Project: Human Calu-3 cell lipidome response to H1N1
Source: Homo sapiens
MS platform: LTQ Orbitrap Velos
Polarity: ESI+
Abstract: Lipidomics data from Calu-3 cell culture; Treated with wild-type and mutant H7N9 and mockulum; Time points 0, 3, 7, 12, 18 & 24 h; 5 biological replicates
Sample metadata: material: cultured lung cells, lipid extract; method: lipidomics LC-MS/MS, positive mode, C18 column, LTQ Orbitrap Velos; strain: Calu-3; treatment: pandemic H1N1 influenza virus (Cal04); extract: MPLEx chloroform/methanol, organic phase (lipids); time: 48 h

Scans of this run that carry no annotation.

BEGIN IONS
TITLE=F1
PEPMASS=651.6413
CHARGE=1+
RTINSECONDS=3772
250.249 103
266.242 140
268.260 125
282.277 61
283.260 62
284.254 107
297.274 999
310.305 116
311.289 994
325.306 86
327.333 92
328.334 110
368.384 142
634.645 178
END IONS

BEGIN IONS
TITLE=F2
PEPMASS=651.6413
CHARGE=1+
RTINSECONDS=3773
283.289 40
297.286 544
311.282 509
325.352 72
594.772 79
616.738 115
634.722 999
635.538 128
END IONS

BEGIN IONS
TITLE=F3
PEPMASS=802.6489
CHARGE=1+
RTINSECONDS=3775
183.946 999
185.179 194
186.099 131
538.492 46
607.522 36
661.783 126
743.551 41
783.713 36
784.699 102
END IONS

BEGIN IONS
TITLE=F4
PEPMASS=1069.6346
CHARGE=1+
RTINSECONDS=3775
184.069 49
390.029 82
453.904 54
586.355 49
630.579 77
688.624 57
789.316 90
844.381 313
845.387 642
900.444 344
901.447 799
956.508 202
957.511 999
1013.570 122
END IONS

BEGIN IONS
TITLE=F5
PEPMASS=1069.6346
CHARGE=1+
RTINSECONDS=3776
956.641 39
957.591 148
1012.631 131
1013.618 999
1014.483 41
END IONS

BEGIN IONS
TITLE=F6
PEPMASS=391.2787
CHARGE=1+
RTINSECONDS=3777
149.009 298
161.134 34
189.201 79
195.178 35
219.233 66
222.129 42
292.310 42
294.214 999
294.843 56
299.183 108
317.312 177
END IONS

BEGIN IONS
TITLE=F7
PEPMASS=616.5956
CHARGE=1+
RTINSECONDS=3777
238.249 96
250.249 728
252.265 125
264.265 999
268.259 133
282.275 188
END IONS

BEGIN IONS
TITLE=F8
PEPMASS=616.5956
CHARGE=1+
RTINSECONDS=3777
250.192 329
264.244 376
268.300 31
282.347 49
352.400 32
408.427 42
586.672 158
598.622 999
END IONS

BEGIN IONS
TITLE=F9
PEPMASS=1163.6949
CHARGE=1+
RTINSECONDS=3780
396.271 340
505.761 230
553.366 428
721.695 317
729.296 323
772.464 255
788.739 421
815.788 349
840.029 286
849.597 271
868.320 305
1002.000 311
1105.814 317
1146.033 999
END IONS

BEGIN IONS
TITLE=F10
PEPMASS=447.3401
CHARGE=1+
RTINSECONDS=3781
149.021 999
161.910 32
199.799 33
286.718 34
343.931 34
349.361 257
371.054 110
END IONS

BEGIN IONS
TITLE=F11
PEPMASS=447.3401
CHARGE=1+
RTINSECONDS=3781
143.016 51
181.087 138
203.214 78
223.174 215
307.212 107
349.395 999
389.652 280
403.453 150
404.954 182
415.232 59
430.736 215
443.119 330
END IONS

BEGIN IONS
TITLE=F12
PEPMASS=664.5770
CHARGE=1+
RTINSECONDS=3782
309.283 93
311.305 107
552.313 133
607.402 131
608.422 999
609.124 47
646.623 387
647.572 95
END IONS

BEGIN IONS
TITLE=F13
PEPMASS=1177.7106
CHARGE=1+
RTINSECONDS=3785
464.517 564
533.524 578
588.377 793
794.009 858
811.531 514
817.651 450
883.065 479
884.201 520
1049.463 592
1090.824 542
1093.807 504
1149.018 549
1160.733 999
1161.373 501
END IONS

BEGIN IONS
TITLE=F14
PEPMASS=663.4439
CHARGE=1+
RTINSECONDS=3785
551.300 148
607.386 999
END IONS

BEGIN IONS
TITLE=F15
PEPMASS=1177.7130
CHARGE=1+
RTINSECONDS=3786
868.656 396
869.648 256
895.481 227
897.357 228
1023.899 293
1033.910 216
1046.071 230
1064.534 317
1089.765 324
1101.833 291
1117.744 207
1133.835 299
1134.667 248
1159.936 999
END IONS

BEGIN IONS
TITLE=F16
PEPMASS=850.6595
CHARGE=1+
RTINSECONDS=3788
184.070 999
850.662 406
END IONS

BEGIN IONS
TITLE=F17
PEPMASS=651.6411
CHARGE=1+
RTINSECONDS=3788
191.136 191
264.268 273
265.267 245
284.292 187
299.986 162
309.324 254
310.304 519
317.772 157
327.331 292
579.327 174
591.562 168
628.568 198
633.622 999
651.645 375
END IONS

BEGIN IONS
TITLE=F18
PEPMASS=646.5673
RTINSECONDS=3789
95.084 47
109.100 35
121.100 37
250.249 247
252.265 174
262.249 999
264.265 604
280.260 158
282.275 91
284.290 32
628.587 40
END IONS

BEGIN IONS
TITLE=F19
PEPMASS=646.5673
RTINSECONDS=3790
262.278 33
384.336 38
616.705 185
628.623 999
629.463 47
END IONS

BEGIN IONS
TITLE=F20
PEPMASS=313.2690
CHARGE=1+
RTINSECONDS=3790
95.084 182
97.100 64
103.074 31
109.100 126
111.115 17
117.089 14
123.115 72
131.105 9
137.130 29
151.146 11
221.223 12
239.233 56
257.244 177
313.269 999
END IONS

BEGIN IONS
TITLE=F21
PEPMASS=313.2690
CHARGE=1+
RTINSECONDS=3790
109.092 184
111.139 67
123.143 186
137.055 116
151.096 54
165.185 60
221.269 122
239.222 906
257.239 999
END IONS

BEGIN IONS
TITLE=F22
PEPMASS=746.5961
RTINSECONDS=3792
184.038 999
350.217 38
476.201 37
478.207 34
493.579 48
729.203 49
736.754 85
END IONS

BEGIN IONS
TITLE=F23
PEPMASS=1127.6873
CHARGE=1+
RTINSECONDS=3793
498.584 220
556.454 232
567.391 398
882.022 279
938.240 208
1014.145 246
1040.546 284
1069.831 999
1083.874 293
1092.224 422
1100.794 193
1109.904 624
1110.579 310
1118.147 397
END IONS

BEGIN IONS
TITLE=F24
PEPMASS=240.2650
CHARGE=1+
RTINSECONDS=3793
124.155 43
133.098 123
137.118 113
142.001 142
152.085 92
155.175 139
170.044 69
179.053 121
180.008 53
181.166 780
194.036 172
197.973 128
204.197 239
222.161 999
END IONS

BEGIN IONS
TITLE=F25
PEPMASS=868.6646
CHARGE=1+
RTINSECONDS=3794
183.995 999
462.710 104
464.436 158
490.555 72
602.356 103
629.440 72
661.878 69
781.645 95
808.687 249
809.660 423
810.876 71
825.241 87
840.537 90
851.222 95
END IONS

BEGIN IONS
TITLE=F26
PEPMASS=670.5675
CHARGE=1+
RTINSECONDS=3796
283.300 65
311.310 98
312.361 60
313.309 39
330.239 56
385.246 99
386.320 77
575.932 32
610.383 54
627.818 55
634.556 46
638.667 38
652.647 999
653.524 140
END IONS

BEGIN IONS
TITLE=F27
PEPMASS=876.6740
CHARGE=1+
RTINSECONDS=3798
184.025 999
492.482 104
493.431 75
564.763 37
591.895 47
618.723 43
637.606 41
693.682 64
735.711 103
816.750 108
817.663 320
831.892 51
858.111 61
858.898 81
END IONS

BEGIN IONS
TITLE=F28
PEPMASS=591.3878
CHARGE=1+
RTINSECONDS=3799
279.350 224
291.186 244
309.174 965
323.217 203
355.439 205
385.317 999
439.282 203
441.343 874
532.533 262
535.484 331
547.425 214
561.120 450
572.830 539
573.735 483
END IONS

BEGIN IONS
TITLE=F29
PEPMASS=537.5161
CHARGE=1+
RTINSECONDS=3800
95.084 376
97.100 215
99.115 125
109.099 259
111.115 78
113.131 83
123.115 168
137.130 97
141.162 59
239.233 335
257.243 154
282.274 65
297.273 222
537.515 999
END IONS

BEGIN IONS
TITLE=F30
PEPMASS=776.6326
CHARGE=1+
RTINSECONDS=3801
184.001 999
184.984 253
185.971 106
591.637 38
END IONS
